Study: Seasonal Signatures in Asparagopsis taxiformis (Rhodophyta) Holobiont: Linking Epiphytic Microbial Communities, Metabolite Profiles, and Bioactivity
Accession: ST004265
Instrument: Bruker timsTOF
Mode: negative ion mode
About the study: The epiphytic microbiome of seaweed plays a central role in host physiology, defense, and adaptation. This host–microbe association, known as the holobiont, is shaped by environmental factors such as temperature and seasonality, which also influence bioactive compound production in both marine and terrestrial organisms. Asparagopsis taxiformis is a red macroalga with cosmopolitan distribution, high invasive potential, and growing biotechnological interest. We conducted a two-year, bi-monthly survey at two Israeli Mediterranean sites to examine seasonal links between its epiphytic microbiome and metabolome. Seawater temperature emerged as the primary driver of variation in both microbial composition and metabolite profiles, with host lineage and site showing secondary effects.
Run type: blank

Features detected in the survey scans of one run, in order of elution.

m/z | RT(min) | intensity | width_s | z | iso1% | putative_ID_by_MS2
576.8038 | 5.97 | 1.9e3 | 75 | - | - |
503.8254 | 5.97 | 1.7e3 | 38 | - | - |
417.8586 | 5.99 | 3.7e3 | 81 | - | - |
408.8564 | 6.01 | 2.6e3 | 118 | - | - |
204.9711 | 6.01 | 2.3e3 | 294 | - | - |
523.8215 | 6.01 | 2.2e3 | 73 | - | - |
376.9074 | 6.03 | 3.0e3 | 151 | - | - |
458.8294 | 6.03 | 2.5e3 | 148 | - | - |
381.8706 | 6.04 | 1.7e3 | 32 | - | - |
245.1553 | 6.06 | 4.5e3 | 12 | - | - |
171.1393 | 6.09 | 8.7e3 | 7 | - | - |
450.8218 | 6.09 | 1.9e3 | 39 | - | - |
160.9497 | 6.09 | 1.7e3 | 31 | - | - |
347.8872 | 6.11 | 5.7e3 | 103 | - | - |
311.8931 | 6.11 | 3.6e3 | 71 | - | - |
209.1551 | 6.13 | 1.1e4 | 10 | - | - |
308.1875 | 6.13 | 4.3e3 | 10 | - | - |
456.8354 | 6.13 | 3.9e3 | 135 | - | - |
269.2128 | 6.23 | 5.0e3 | 6 | - | - |
334.8969 | 6.25 | 2.3e4 | 152 | - | - |
206.1555 | 6.25 | 8.4e3 | 8 | - | - |
506.8333 | 6.25 | 6.2e3 | 134 | - | - |
228.9324 | 6.27 | 2.3e4 | 224 | - | - |
244.9064 | 6.27 | 4.4e3 | 167 | - | - |
546.8259 | 6.27 | 3.0e3 | 129 | - | - |
235.1221 | 6.30 | 7.5e4 | 7 | 1 | 14 |
221.1551 | 6.30 | 4.4e4 | 7 | 1 | 14 |
292.1925 | 6.30 | 3.6e4 | 7 | 1 | 18 | C17H26NO3-
116.9287 | 6.30 | 2.1e4 | 269 | - | - |
352.2137 | 6.30 | 5.7e3 | 7 | - | - |
207.1396 | 6.30 | 4.7e3 | 7 | - | - |
220.1476 | 6.30 | 3.8e3 | 7 | - | - |
328.1701 | 6.30 | 3.5e3 | 5 | - | - |
314.1747 | 6.30 | 3.2e3 | 5 | - | - |
253.1455 | 6.30 | 2.3e3 | 5 | - | - |
117.9289 | 6.32 | 2.7e3 | 257 | - | - |
223.0287 | 6.37 | 4.1e3 | 5 | - | - |
290.1767 | 6.37 | 2.7e3 | 6 | - | - |
310.9357 | 6.37 | 2.6e3 | 225 | - | - |
312.9149 | 6.39 | 9.7e3 | 154 | - | - |
